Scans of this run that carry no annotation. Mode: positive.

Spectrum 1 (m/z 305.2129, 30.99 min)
Dominant, > 50 %: [275.2061, 123.0407, 107.0916, 244.1485, 196.1650, 143.0229, 119.0831, 228.0164, 238.2197, 186.1072]

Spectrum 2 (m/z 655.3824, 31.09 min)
Dominant, > 50 %: [655.3734, 481.3412, 613.2413, 479.3147, 467.8480, 136.0663, 636.2985, 557.1346, 567.7685, 155.0909]

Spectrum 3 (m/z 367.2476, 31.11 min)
Dominant, > 50 %: [367.2474, 353.2466]
Intermediate, 15–50 %: [199.1543, 339.1173, 365.2274, 199.0420, 253.2018, 291.2007, 309.1823, 335.2508]

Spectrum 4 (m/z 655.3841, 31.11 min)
Dominant, > 50 %: [655.3839]
Intermediate, 15–50 %: [479.3781, 605.9246, 613.2533, 653.2725, 205.2160, 182.0157, 326.1064, 345.2045, 441.3419]

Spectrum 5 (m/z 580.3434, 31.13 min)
Dominant, > 50 %: [179.0447, 308.0769, 162.0224, 580.3459]
Intermediate, 15–50 %: [106.0757, 271.0499, 364.8911, 178.1066, 445.2347, 194.8699]

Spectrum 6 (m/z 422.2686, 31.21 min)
Dominant, > 50 %: [405.3254, 155.0065, 380.2958, 379.0366, 151.0733, 373.0677, 404.1893, 380.1950, 313.2607, 116.9747]

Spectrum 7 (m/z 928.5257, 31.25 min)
Dominant, > 50 %: [440.2738, 299.2596]
Intermediate, 15–50 %: [441.2771, 848.5634, 849.5686, 422.2593, 928.5150]
Minor, ≤ 15 %: [846.5485, 326.3424, 850.5737]

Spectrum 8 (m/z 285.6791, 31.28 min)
Dominant, > 50 %: [224.7554, 155.0584, 245.1034, 235.0661, 247.1560, 265.1640, 274.2346, 135.1098, 248.1417, 200.0946]

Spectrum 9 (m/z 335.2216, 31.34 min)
Dominant, > 50 %: [255.9891, 314.0146, 335.2192, 204.1372, 135.0014, 267.1223, 286.1670, 311.1720, 179.9821, 190.9645]

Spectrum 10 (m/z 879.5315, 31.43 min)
Dominant, > 50 %: [355.2641, 371.2614]
Intermediate, 15–50 %: [373.2710, 374.2808, 392.2976, 440.2812, 356.2661, 247.1720, 491.2110, 578.8326]

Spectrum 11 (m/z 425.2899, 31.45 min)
Dominant, > 50 %: [425.2927]
Intermediate, 15–50 %: [121.1078, 224.1021, 418.0602, 402.0349, 177.1792, 123.1404, 203.1899, 255.1195, 408.0496]

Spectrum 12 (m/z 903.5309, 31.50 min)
Dominant, > 50 %: [413.2658]
Intermediate, 15–50 %: [414.2705, 755.5391, 745.3585, 805.5582, 511.2415, 417.3633, 479.2837, 356.2516, 808.0265]

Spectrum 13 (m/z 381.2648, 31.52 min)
Dominant, > 50 %: [381.2614]
Intermediate, 15–50 %: [171.0644, 215.1779]
Minor, ≤ 15 %: [255.2175, 339.0616, 173.0754, 379.2484, 147.9420, 369.8109, 197.9154]

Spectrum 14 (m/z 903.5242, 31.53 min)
Dominant, > 50 %: [413.2645]
Intermediate, 15–50 %: [511.2283, 414.2671, 805.5536, 413.3086, 473.2979, 411.3532, 349.2387, 456.7112, 715.5721]

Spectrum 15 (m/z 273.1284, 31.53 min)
Dominant, > 50 %: [264.1176, 207.1398, 158.0742]
Intermediate, 15–50 %: [118.9705, 183.0630, 236.1745, 264.2251, 213.9924, 255.1191, 198.1127]

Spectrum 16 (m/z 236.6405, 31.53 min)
Dominant, > 50 %: [234.1340, 225.1280, 232.1247]
Intermediate, 15–50 %: [215.0554, 227.0811, 169.0482, 173.1289, 235.1292, 207.1180, 227.1230]

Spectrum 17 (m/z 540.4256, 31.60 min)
Dominant, > 50 %: [540.4204]
Intermediate, 15–50 %: [184.0710, 527.2131, 272.2820, 407.0334, 270.2693, 377.7107, 269.0891, 211.1464, 489.9827]

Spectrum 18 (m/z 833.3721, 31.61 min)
Dominant, > 50 %: [651.5355]
Intermediate, 15–50 %: [377.0138, 353.2485, 395.0168, 437.1818, 367.1886, 719.7643, 647.2193, 652.5310, 820.9661]

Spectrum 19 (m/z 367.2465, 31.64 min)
Dominant, > 50 %: [367.2477]
Intermediate, 15–50 %: [365.2238, 346.1577, 214.7931, 350.1632, 329.1795]
Minor, ≤ 15 %: [346.6906, 365.1189, 154.9449, 365.1707]

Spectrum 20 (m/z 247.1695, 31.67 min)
Dominant, > 50 %: [231.1446, 212.1455, 223.0306]
Intermediate, 15–50 %: [147.1163, 203.1445, 244.1091, 221.1421, 205.9086, 225.1413, 227.0875]

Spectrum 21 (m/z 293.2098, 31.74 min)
Dominant, > 50 %: [293.2100]
Intermediate, 15–50 %: [230.0963, 201.0185, 176.0821, 220.0675, 268.1471, 160.1257, 150.9708, 248.1264, 278.2131]

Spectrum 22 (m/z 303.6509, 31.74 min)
Dominant, > 50 %: [192.9563, 202.0940, 301.0714, 272.1244, 234.0675, 112.9919, 256.2668, 288.1353, 231.1199, 187.9975]

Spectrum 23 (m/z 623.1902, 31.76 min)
Dominant, > 50 %: [527.1973, 545.2067]
Intermediate, 15–50 %: [429.2392, 546.2161, 528.1981, 411.2164, 393.2104, 481.4181, 412.2010, 447.2394]

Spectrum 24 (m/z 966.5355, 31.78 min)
Dominant, > 50 %: [479.3003, 337.2740, 478.2999, 341.3200, 495.2944, 752.3934]
Intermediate, 15–50 %: [123.1289, 567.2982, 496.3267, 498.2333]

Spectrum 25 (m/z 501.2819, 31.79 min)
Dominant, > 50 %: [501.2775, 457.2277, 453.7606]
Intermediate, 15–50 %: [473.2060, 58.9864, 496.2963, 499.2928, 237.0888, 282.1070, 142.0213]

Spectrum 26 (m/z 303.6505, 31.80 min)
Dominant, > 50 %: [150.0608, 200.1200, 285.0099, 279.1158, 146.0494, 248.1889, 271.1345, 287.1119, 290.1759, 162.9510]

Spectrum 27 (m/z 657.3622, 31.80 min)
Dominant, > 50 %: [439.3522, 637.3716, 440.3490, 243.0254, 655.4217, 638.8886, 655.3605, 175.1492, 413.2706, 355.2728]

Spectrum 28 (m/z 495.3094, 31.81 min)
Dominant, > 50 %: [495.3047]
Intermediate, 15–50 %: [486.2766, 145.0541, 431.1578, 219.7964, 406.2276, 484.7765, 182.0771, 371.0970, 493.2665]

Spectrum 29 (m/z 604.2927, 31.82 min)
Dominant, > 50 %: [413.2682, 604.2999]
Intermediate, 15–50 %: [414.2693, 337.1934, 266.9505, 517.3533, 205.2184, 207.1829, 184.0672, 585.6560]

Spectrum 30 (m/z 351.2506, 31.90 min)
Dominant, > 50 %: [351.2532]
Intermediate, 15–50 %: [177.9577, 349.3398, 309.6746, 349.1793, 110.9784, 233.2347, 141.0892, 135.0476, 159.1158]

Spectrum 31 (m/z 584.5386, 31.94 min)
Dominant, > 50 %: [584.5394, 475.2748, 389.8718, 234.0129, 559.3082, 495.1989, 543.9454, 174.0564, 505.2744, 564.2679]

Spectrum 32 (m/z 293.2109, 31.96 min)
Dominant, > 50 %: [293.2128]
Intermediate, 15–50 %: [162.0667, 283.1538, 291.1460, 269.1154, 269.1578, 254.1547, 291.1901, 151.0785, 201.0216]

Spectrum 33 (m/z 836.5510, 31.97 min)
Dominant, > 50 %: [651.5433, 652.5466, 653.5501]
Intermediate, 15–50 %: [413.0289, 520.3279, 600.8586, 131.0821, 385.2818, 500.5233, 224.0591]

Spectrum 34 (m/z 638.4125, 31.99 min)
Dominant, > 50 %: [134.0565, 248.1484, 636.4025]
Intermediate, 15–50 %: [412.1077, 471.3339, 294.2424, 463.7625, 567.3137, 635.4411, 152.0856]

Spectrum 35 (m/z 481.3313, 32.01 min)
Dominant, > 50 %: [313.2854, 306.2767, 437.2721, 423.1565, 400.9746, 445.2555, 347.2722]
Intermediate, 15–50 %: [308.9476, 352.1209, 453.4325]

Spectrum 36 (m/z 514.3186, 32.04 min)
Dominant, > 50 %: [124.0385, 413.2606, 495.2653, 514.3118, 341.3000, 431.2581, 415.2699, 121.1230, 357.2685]
Intermediate, 15–50 %: [449.2570]

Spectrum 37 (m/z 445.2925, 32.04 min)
Dominant, > 50 %: [445.2916, 425.7579]
Intermediate, 15–50 %: [185.1378, 297.1446, 178.1411, 423.2343, 167.1098, 275.1640, 425.7989, 348.1213]

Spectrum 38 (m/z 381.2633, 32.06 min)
Dominant, > 50 %: [381.2595]
Minor, ≤ 15 %: [171.0647, 275.1408, 310.1615, 125.1252, 172.0658, 201.1173, 275.1111, 348.1843, 183.0765]

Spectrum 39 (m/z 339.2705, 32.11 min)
Dominant, > 50 %: [339.2680, 285.0746, 165.0178]
Intermediate, 15–50 %: [321.2553, 337.2329, 131.0843, 260.1201, 271.0759, 135.1240, 314.7059]

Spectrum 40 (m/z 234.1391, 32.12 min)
Dominant, > 50 %: [225.1317, 234.1369]
Intermediate, 15–50 %: [191.0910, 197.1087, 169.0845, 111.0874, 168.0595, 183.0280, 219.1424, 119.0877]

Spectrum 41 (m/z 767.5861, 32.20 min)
Dominant, > 50 %: [374.3248, 357.2732]
Intermediate, 15–50 %: [356.3153, 375.3333, 377.2141, 379.2236, 375.2178, 195.1371, 132.0665, 339.2642]

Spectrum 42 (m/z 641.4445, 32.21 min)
Dominant, > 50 %: [431.2493, 249.1069, 432.2531, 467.2501, 195.1416, 358.2810, 449.2592, 445.2631, 412.2749, 416.2663]

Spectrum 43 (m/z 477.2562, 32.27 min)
Dominant, > 50 %: [431.2453, 413.2363, 449.2598]
Intermediate, 15–50 %: [396.2270, 414.2397, 125.0058, 395.2211, 432.2517, 450.2552, 467.2660]

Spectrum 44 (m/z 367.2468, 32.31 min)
Dominant, > 50 %: [367.2440]
Intermediate, 15–50 %: [134.0836, 150.0342, 200.1457, 181.1820, 137.1634, 245.1227, 119.0877, 332.2931, 109.0535]

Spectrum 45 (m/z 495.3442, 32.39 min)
Dominant, > 50 %: [261.1925, 449.2579, 413.2280, 450.2636, 493.2835, 477.2322, 493.3737, 98.9895, 219.1808, 459.1752]

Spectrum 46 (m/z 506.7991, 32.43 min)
Dominant, > 50 %: [355.2530, 248.0279, 184.0731, 504.4179, 506.8067, 431.2665, 447.8094, 504.3043, 413.2636]
Intermediate, 15–50 %: [467.6883]

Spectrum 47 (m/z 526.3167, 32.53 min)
Dominant, > 50 %: [341.2998, 489.3605, 303.1837, 482.3397, 493.2589, 293.1310, 394.3491, 483.3374, 510.3089, 257.0956]

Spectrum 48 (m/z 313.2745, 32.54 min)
Dominant, > 50 %: [250.1415, 218.1516, 281.1684, 303.1592]
Intermediate, 15–50 %: [256.1460, 187.1671, 252.1204, 141.0233, 201.1686, 306.1230]

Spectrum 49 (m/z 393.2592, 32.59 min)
Dominant, > 50 %: [393.2601]
Intermediate, 15–50 %: [302.1663, 349.7294, 351.1513, 345.2038, 384.7026, 111.1168, 340.6709, 354.2171, 110.0608]

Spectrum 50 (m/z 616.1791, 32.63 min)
Dominant, > 50 %: [616.1750, 557.1645]
Intermediate, 15–50 %: [556.6225, 195.1444, 216.9605, 291.1929, 591.3277, 409.3347, 444.3029, 121.0988]

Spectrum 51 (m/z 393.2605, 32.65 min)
Dominant, > 50 %: [393.2585]
Intermediate, 15–50 %: [224.0555, 207.9989, 314.1094, 354.2650, 264.2666, 335.7409, 225.1968, 226.1109, 330.1535]

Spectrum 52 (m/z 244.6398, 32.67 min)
Dominant, > 50 %: [233.1298, 224.1308, 203.1357, 212.1553]
Intermediate, 15–50 %: [200.1087, 179.0175, 195.9062, 215.1484, 169.0520, 161.0882]

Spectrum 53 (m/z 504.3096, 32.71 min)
Dominant, > 50 %: [363.2939]
Intermediate, 15–50 %: [461.2095, 259.1397, 461.8075, 475.3137, 476.2159, 445.0958, 136.9331, 315.1998, 484.6974]

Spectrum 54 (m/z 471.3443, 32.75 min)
Dominant, > 50 %: [447.2436, 299.2596, 429.2314, 177.1628, 455.3346, 355.2480, 469.2720, 458.7781, 145.0275]
Intermediate, 15–50 %: [183.1300]

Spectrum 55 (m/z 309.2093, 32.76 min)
Dominant, > 50 %: [277.1760, 249.1476, 258.1556]
Intermediate, 15–50 %: [149.0629, 123.0436, 252.0757, 269.1506, 191.9520, 141.0702, 207.1023]

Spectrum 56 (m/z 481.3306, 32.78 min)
Dominant, > 50 %: [481.3268, 435.2509, 137.0607, 448.7232, 308.2975, 448.3021, 465.3007]
Intermediate, 15–50 %: [412.6889, 428.2267, 327.1620]

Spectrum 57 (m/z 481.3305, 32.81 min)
Dominant, > 50 %: [481.3282, 479.2776, 447.2349, 445.2170]
Intermediate, 15–50 %: [429.2288, 479.3131, 355.2544, 464.1988, 443.2975, 427.2806]

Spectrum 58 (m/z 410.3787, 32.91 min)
Dominant, > 50 %: [410.3761, 386.2209, 408.2374, 302.1626, 221.0952]
Intermediate, 15–50 %: [391.2271, 108.0755, 355.1006, 107.0818, 311.1109]

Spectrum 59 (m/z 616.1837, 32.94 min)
Dominant, > 50 %: [616.1782]
Intermediate, 15–50 %: [384.2776, 501.0703, 435.2299, 473.9449, 331.0797, 159.1234, 177.9473, 338.3298, 566.3859]

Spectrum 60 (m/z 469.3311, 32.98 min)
Dominant, > 50 %: [431.3096, 299.2554, 467.2984]
Intermediate, 15–50 %: [299.2607, 163.1541, 189.1278, 449.3270, 448.3199, 203.1442, 346.0424]

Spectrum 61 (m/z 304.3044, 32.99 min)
Dominant, > 50 %: [263.9242, 134.0833, 286.1389, 184.1000, 280.1332, 301.2092, 177.1310, 191.0963, 230.1595]
Intermediate, 15–50 %: [304.3004]

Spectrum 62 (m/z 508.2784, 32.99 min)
Dominant, > 50 %: [339.2924, 195.0061, 506.3686, 206.1991, 137.0025, 420.2484, 487.2919, 367.6684, 410.7157]
Intermediate, 15–50 %: [170.0863]

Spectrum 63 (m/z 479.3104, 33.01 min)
Dominant, > 50 %: [437.2574, 267.9123, 477.2811, 443.3180, 479.3074, 122.0326, 385.8687, 195.0051, 439.4538, 158.1014]

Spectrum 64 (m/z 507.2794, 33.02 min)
Dominant, > 50 %: [443.5274, 476.2149, 418.3100, 467.2451, 134.9434, 419.2825, 483.2004, 492.4615, 155.0114, 276.2461]

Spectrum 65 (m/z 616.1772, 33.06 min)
Dominant, > 50 %: [616.1706, 137.0727, 613.3208, 574.8746]
Intermediate, 15–50 %: [468.2874, 249.1918, 492.3231, 133.1092, 111.1127, 569.3006]

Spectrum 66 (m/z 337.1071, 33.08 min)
Dominant, > 50 %: [337.1042]
Intermediate, 15–50 %: [314.1441, 177.0517, 314.1802, 323.1855, 171.0837, 307.1778, 309.2059, 179.0629, 248.1326]

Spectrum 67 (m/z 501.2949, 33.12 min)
Dominant, > 50 %: [501.2910, 487.3245, 499.3335]
Intermediate, 15–50 %: [499.3626, 373.2219, 124.9964, 488.8110, 317.2038, 133.0972, 157.0878]

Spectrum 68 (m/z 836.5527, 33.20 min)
Dominant, > 50 %: [651.5464, 481.3351]
Intermediate, 15–50 %: [479.3411, 399.2077, 652.5325, 653.5398, 479.3093, 503.3062, 454.2979, 383.2216]

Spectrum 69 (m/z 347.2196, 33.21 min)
Dominant, > 50 %: [347.2159, 327.2155, 337.7296]
Intermediate, 15–50 %: [327.2839, 186.1344, 194.9860, 230.1201, 327.1328, 147.1230, 343.6532]

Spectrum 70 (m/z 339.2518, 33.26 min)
Dominant, > 50 %: [337.1009, 337.2375, 207.1170, 208.1169, 314.1486]
Intermediate, 15–50 %: [308.2000, 123.1380, 310.1930, 295.6792, 171.0344]

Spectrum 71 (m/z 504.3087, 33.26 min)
Dominant, > 50 %: [472.3403, 493.3087, 504.3160, 501.3007, 426.5047, 184.0949, 137.0609, 218.1516, 286.1562, 363.2852]

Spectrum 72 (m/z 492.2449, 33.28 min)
Dominant, > 50 %: [184.0730]
Intermediate, 15–50 %: [461.2861, 474.7828, 313.2658, 449.1961, 175.1571, 366.2859, 481.3234, 299.1836, 475.7927]

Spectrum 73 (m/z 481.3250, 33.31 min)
Dominant, > 50 %: [479.3144, 481.3253, 478.2718]
Intermediate, 15–50 %: [221.1957, 330.1936, 308.2754, 435.2320, 442.7828, 177.1152, 441.1859]

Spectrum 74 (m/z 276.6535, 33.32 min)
Dominant, > 50 %: [235.1319, 171.1097, 212.0101, 180.9636, 228.1519, 255.7100, 255.0712, 176.9274, 241.2000, 251.1391]

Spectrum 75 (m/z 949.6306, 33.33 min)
Dominant, > 50 %: [496.3414]
Intermediate, 15–50 %: [184.0747, 454.2916, 497.3494]
Minor, ≤ 15 %: [314.2751, 473.2565, 498.2643, 498.3511, 824.4351, 499.2595]

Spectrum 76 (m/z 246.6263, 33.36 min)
Dominant, > 50 %: [154.9346, 194.2203, 154.0621, 188.1172, 202.0484, 212.1198, 100.9714, 194.1344, 136.9286, 192.9565]

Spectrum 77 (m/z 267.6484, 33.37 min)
Dominant, > 50 %: [136.9309, 210.9655]
Intermediate, 15–50 %: [256.1287, 112.9909, 192.9523, 154.9449, 184.0787, 162.9472, 172.9613, 189.0485]

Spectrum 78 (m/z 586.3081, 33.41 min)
Dominant, > 50 %: [459.2478, 518.3220, 519.3343]
Intermediate, 15–50 %: [104.1053, 313.2780, 125.0005, 460.2520, 546.8006, 146.9785, 483.8524]

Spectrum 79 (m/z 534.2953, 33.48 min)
Dominant, > 50 %: [497.3581]
Intermediate, 15–50 %: [503.8365, 523.8715, 156.1348, 503.3656]
Minor, ≤ 15 %: [498.3599, 136.9256, 380.7610, 479.2527, 104.1094]

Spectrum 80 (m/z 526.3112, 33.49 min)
Dominant, > 50 %: [505.3335, 504.8256, 524.2829]
Intermediate, 15–50 %: [357.7145, 483.3232, 498.3271, 321.2813, 505.8372, 268.0883, 293.1847]

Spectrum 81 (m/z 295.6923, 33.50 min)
Dominant, > 50 %: [286.1595, 277.1524, 281.0498]
Intermediate, 15–50 %: [121.0287, 228.9763, 283.3473, 208.1625, 268.1339, 282.1169, 112.9876]

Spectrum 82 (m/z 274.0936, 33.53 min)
Dominant, > 50 %: [201.0693, 139.1359, 185.0430, 220.1708, 130.9991, 98.9815, 270.8958, 113.0091, 136.9321, 162.9460]

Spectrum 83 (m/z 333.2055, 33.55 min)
Dominant, > 50 %: [333.2025, 240.2683]
Intermediate, 15–50 %: [208.0952, 215.1747, 290.1658, 158.9979, 166.0138, 248.1388, 303.1865, 319.6598]

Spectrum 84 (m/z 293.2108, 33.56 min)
Dominant, > 50 %: [293.2115, 191.1375, 277.1758, 234.9869]
Intermediate, 15–50 %: [93.0742, 155.0833, 223.1101, 283.1432, 273.1320, 228.9694]

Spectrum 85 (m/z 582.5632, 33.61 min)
Dominant, > 50 %: [184.1678]
Intermediate, 15–50 %: [580.3292, 232.1308, 564.3481, 245.1879, 51.0692, 562.4885, 262.1895, 142.9395, 156.1476]

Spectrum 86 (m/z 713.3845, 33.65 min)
Dominant, > 50 %: [713.3831, 257.0261]
Intermediate, 15–50 %: [154.9274, 450.9160, 488.9702, 669.2255, 575.5006, 663.4050, 710.4663, 367.2606]

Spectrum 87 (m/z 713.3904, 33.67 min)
Dominant, > 50 %: [257.0295, 711.5028, 354.2056, 637.5526, 177.0570, 445.1459, 713.3956]
Intermediate, 15–50 %: [243.1495, 469.2034, 518.3074]

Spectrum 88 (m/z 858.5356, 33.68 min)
Dominant, > 50 %: [208.0020]
Intermediate, 15–50 %: [161.1438, 770.9207, 656.4379, 459.2555, 139.1099, 398.2116, 492.3133, 580.2207, 678.9778]

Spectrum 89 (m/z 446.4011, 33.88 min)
Dominant, > 50 %: [446.4041, 429.3729]
Intermediate, 15–50 %: [122.0306, 440.2846, 163.0802, 423.1767, 425.3597, 133.9822, 137.0626, 216.1415]

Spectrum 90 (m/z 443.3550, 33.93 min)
Dominant, > 50 %: [440.3425, 236.1718, 429.3562, 120.0965, 443.3516, 401.3642, 191.1475, 119.0898, 435.2818, 149.1026]

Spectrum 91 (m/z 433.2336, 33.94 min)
Dominant, > 50 %: [339.2919, 419.2689, 119.0883, 214.9910, 313.2809, 422.3013, 371.1155, 367.1767, 171.1238, 251.1296]

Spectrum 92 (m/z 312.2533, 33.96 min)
Dominant, > 50 %: [275.1991, 289.1853, 137.1352, 185.0997, 261.1824, 197.1467, 158.8826, 173.0869, 209.1449, 152.0844]

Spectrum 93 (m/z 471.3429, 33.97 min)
Dominant, > 50 %: [455.3593, 299.2576]
Intermediate, 15–50 %: [369.6537, 205.1497, 107.0835, 256.2030, 359.1135, 438.2862, 221.1808, 129.9143]

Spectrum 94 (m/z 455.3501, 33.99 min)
Dominant, > 50 %: [285.2430, 437.3302, 411.3345, 109.0908, 391.2943, 394.2419, 126.9938, 313.2754, 121.0967, 187.1495]

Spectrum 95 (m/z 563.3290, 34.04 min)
Dominant, > 50 %: [561.3342, 185.1239]
Intermediate, 15–50 %: [391.2584, 546.5121, 474.3513, 182.1626, 560.3512, 255.1727, 500.3132, 145.0347]

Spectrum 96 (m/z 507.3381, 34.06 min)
Dominant, > 50 %: [339.2802, 339.3052, 166.0957, 441.3278, 151.1124, 336.1603, 373.2023, 109.1053, 279.2346]
Intermediate, 15–50 %: [453.6859]

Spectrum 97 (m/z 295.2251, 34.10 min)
Dominant, > 50 %: [295.2261, 244.2228, 237.1311, 256.1546]
Intermediate, 15–50 %: [136.9300, 138.0258, 125.1069, 230.0986, 263.0586, 210.1289]

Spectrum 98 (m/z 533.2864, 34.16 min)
Dominant, > 50 %: [533.2791, 195.0061, 531.3517, 530.2934]
Intermediate, 15–50 %: [249.8898, 371.2499, 380.2536, 495.3489, 148.0073, 518.2964]

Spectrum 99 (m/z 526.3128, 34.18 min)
Dominant, > 50 %: [482.3307, 526.3159, 234.0797, 373.2102, 511.2921, 107.0465, 130.0617]
Intermediate, 15–50 %: [151.0734, 383.2840, 203.1866]

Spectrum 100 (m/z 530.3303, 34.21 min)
Dominant, > 50 %: [432.2934, 340.2964, 358.2211, 381.2545, 147.1158, 293.1337, 425.2445, 134.0258, 237.1562, 138.0589]

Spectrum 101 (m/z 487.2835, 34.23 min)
Dominant, > 50 %: [313.2712, 162.0638, 316.7476]
Intermediate, 15–50 %: [253.0364, 446.8085, 485.3268, 456.1329, 318.1790, 467.3959, 159.0881]

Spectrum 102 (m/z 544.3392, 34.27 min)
Dominant, > 50 %: [544.3319, 104.1035, 485.2436, 188.0737, 201.0746]
Intermediate, 15–50 %: [507.4814, 228.9664, 121.0659, 521.9893, 541.7902]

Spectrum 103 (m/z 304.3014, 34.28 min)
Dominant, > 50 %: [304.2995]
Intermediate, 15–50 %: [212.2474, 286.1758, 166.9706, 77.8751, 229.0957, 284.1913, 203.1439, 254.9155, 295.1476]

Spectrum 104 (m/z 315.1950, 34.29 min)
Dominant, > 50 %: [306.1898, 315.1925, 313.2336, 217.1244, 280.1430, 232.1545, 238.1276, 313.2667, 234.1432]
Intermediate, 15–50 %: [105.0723]

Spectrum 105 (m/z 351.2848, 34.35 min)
Dominant, > 50 %: [351.2900, 295.2791, 281.1828, 239.9695]
Intermediate, 15–50 %: [330.7577, 215.1078, 221.1721, 332.2420, 331.3074, 341.7212]

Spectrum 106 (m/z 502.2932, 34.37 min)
Dominant, > 50 %: [502.2913, 500.4066]
Intermediate, 15–50 %: [459.2482, 339.2898, 443.3841, 479.3315, 486.3398, 445.2618, 500.2258, 226.9490]

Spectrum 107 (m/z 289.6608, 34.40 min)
Dominant, > 50 %: [233.0762]
Intermediate, 15–50 %: [280.8793, 197.1272, 254.1225, 273.1321, 281.1493, 234.0900, 286.1626, 248.0981, 268.0591]

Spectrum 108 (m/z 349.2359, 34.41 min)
Dominant, > 50 %: [349.2326, 347.2167]
Intermediate, 15–50 %: [227.0719, 221.9445, 264.2636, 293.2460, 308.2625, 112.0766, 333.2393, 301.1644]

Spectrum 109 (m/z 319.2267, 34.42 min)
Dominant, > 50 %: [295.1689, 319.2235]
Intermediate, 15–50 %: [245.1470, 192.1229, 184.0477, 169.1255, 315.1923, 251.1547, 289.1436, 196.0231]

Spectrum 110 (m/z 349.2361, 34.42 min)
Dominant, > 50 %: [347.2179, 349.2369]
Intermediate, 15–50 %: [107.0844, 109.1031, 344.2986, 118.9226, 214.1753, 217.1186, 302.0794, 345.1773]

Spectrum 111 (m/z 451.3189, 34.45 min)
Dominant, > 50 %: [451.3167]
Intermediate, 15–50 %: [389.9613, 243.1554, 191.1786, 448.9291, 289.1672, 384.3548, 337.1525, 219.2097, 379.3103]

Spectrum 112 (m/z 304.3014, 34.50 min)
Dominant, > 50 %: [304.2972, 290.1522, 129.0768]
Intermediate, 15–50 %: [300.1417, 158.0337, 263.9077, 281.1555, 185.1480, 292.1399, 212.2334]

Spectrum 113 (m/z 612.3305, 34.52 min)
Dominant, > 50 %: [104.1083, 544.3364, 545.3466, 142.9374]
Intermediate, 15–50 %: [491.3774, 542.2849, 584.3652, 209.1531, 242.2011, 508.9153]

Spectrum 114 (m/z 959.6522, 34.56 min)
Dominant, > 50 %: [522.3529]
Intermediate, 15–50 %: [523.3572, 184.0724]
Minor, ≤ 15 %: [104.1060, 438.2870, 285.2041, 612.3600, 546.3369, 278.1560, 482.4178]

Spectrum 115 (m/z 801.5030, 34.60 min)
Dominant, > 50 %: [801.5103]
Intermediate, 15–50 %: [666.3521, 439.2744, 760.3774, 419.7180, 191.1098, 393.2527, 417.3721, 797.9395, 217.2356]

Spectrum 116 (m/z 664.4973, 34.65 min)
Dominant, > 50 %: [523.4606, 109.1030, 524.4654]
Intermediate, 15–50 %: [662.4956, 419.2251, 439.3422, 661.4193, 219.1829, 640.6426, 399.7039]

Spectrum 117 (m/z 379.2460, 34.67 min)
Dominant, > 50 %: [379.2514, 312.1953, 376.7137]
Intermediate, 15–50 %: [95.0838, 156.1151, 362.8004, 155.0065, 231.1771, 239.1691, 261.1759]

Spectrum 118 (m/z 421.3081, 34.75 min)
Dominant, > 50 %: [355.8801, 349.2382, 122.0261, 163.1592, 389.1138, 419.3292, 125.0516, 286.0649, 345.6985, 352.7101]

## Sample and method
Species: Mus musculus
MS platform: maXis
Material: feces
Title: Autism MIA mouse model 20140808
MassIVE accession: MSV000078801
